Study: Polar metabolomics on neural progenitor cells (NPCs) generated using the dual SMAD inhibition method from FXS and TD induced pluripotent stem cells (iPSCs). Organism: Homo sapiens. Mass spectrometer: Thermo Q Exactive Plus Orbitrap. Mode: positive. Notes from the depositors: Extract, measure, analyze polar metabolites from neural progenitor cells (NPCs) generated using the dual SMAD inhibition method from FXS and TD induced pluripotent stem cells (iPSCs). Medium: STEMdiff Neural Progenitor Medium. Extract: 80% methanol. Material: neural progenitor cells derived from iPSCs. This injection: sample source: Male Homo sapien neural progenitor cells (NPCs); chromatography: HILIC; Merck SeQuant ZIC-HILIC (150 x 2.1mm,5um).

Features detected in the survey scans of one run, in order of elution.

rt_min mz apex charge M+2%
9.34 227.223 7.2e4 - -
9.34 353.114 7.0e4 - -
9.34 105.045 6.5e4 - -
9.34 155.118 5.9e4 - -
9.34 161.993 5.4e4 - -
9.34 191.093 5.1e4 - -
9.37 444.960 1.6e5 - -
9.37 321.952 1.4e5 - -
9.37 589.029 8.6e4 - -
9.37 469.105 8.0e4 - -
9.37 172.146 5.7e4 - -
9.39 299.970 3.7e5 - -
9.39 545.987 2.7e5 - -
9.39 422.978 2.7e5 - -
9.39 532.187 1.5e5 - -
9.39 401.918 1.5e5 - -
9.39 500.968 1.1e5 - -
9.39 283.967 9.0e4 - -
9.39 185.117 4.7e4 - -
9.42 502.945 5.5e5 - -
9.42 379.936 4.6e5 - -
9.42 524.927 1.7e5 - -
9.42 400.146 1.7e5 - -
9.42 457.926 1.4e5 - -
9.42 400.976 7.3e4 - -
9.42 439.903 6.7e4 - -
9.42 199.108 6.4e4 - -
9.42 251.166 5.9e4 - -
9.42 139.075 5.7e4 - -
9.42 308.072 5.2e4 - -
9.42 169.086 4.6e4 - -
9.42 210.149 4.5e4 - -
9.42 146.154 4.2e4 - -
9.42 173.129 4.1e4 - -
9.44 481.884 3.9e5 - -
9.44 221.077 1.9e5 - -
9.44 146.980 1.4e5 - -
9.44 621.817 7.2e4 - -
9.44 205.004 7.2e4 - -
9.44 165.077 6.2e4 - -
9.44 201.123 5.5e4 - -
9.44 167.082 5.1e4 - -
9.44 137.065 4.8e4 - -
9.44 187.108 4.5e4 - -
9.44 167.118 4.4e4 - -
9.44 708.255 4.3e4 - -
9.44 708.511 3.9e4 - -
9.46 235.092 4.0e5 - -
9.46 599.836 2.1e5 - -
9.46 519.870 1.4e5 - -
9.46 240.143 9.6e4 - -
9.46 503.867 5.5e4 - -
9.46 560.471 5.0e4 - -
9.46 275.934 4.2e4 - -
9.46 120.056 4.1e4 - -
9.49 357.934 3.2e5 1 -
9.49 138.055 3.2e5 - -
9.49 217.082 3.0e5 - -
9.49 178.071 2.0e5 - -
9.49 311.164 1.4e5 - -
9.49 194.154 5.7e4 - -
9.49 176.962 5.2e4 - -
9.49 216.123 4.0e4 - -
9.49 154.123 3.9e4 - -
9.51 433.887 4.1e5 - -
9.51 144.982 2.9e5 - -
9.51 140.011 2.3e5 - -
9.51 263.123 2.0e5 - -
9.51 238.180 8.1e4 - -
9.51 794.703 6.3e4 - -
9.53 556.793 2.6e5 - -
9.53 243.026 1.5e5 - -
9.53 653.786 1.4e5 - -
9.53 636.759 1.2e5 - -
9.53 288.084 9.6e4 - -
9.53 373.911 9.2e4 - -
9.53 395.877 9.0e4 - -
9.53 252.063 6.8e4 - -
9.53 129.055 6.2e4 - -
9.53 197.154 3.9e4 - -
9.56 414.884 3.7e5 1 16
9.56 461.918 2.0e5 - -
9.56 658.741 1.7e5 - -
9.56 248.087 1.7e5 - -
9.56 573.820 1.6e5 - -
9.56 654.770 1.4e5 - -
9.56 353.920 1.3e5 - -
9.56 616.760 5.8e4 - -
9.56 634.784 5.6e4 - -
9.56 357.055 5.4e4 - -
9.58 276.155 2.8e5 - -
9.58 109.029 2.1e5 - -
9.58 476.827 2.1e5 - -
9.58 106.050 1.8e5 - -
9.58 578.775 1.5e5 - -
9.58 283.019 1.3e5 - -
9.58 306.095 1.2e5 - -
9.58 256.048 1.1e5 - -
9.58 430.861 1.1e5 - -
9.58 454.816 8.6e4 - -
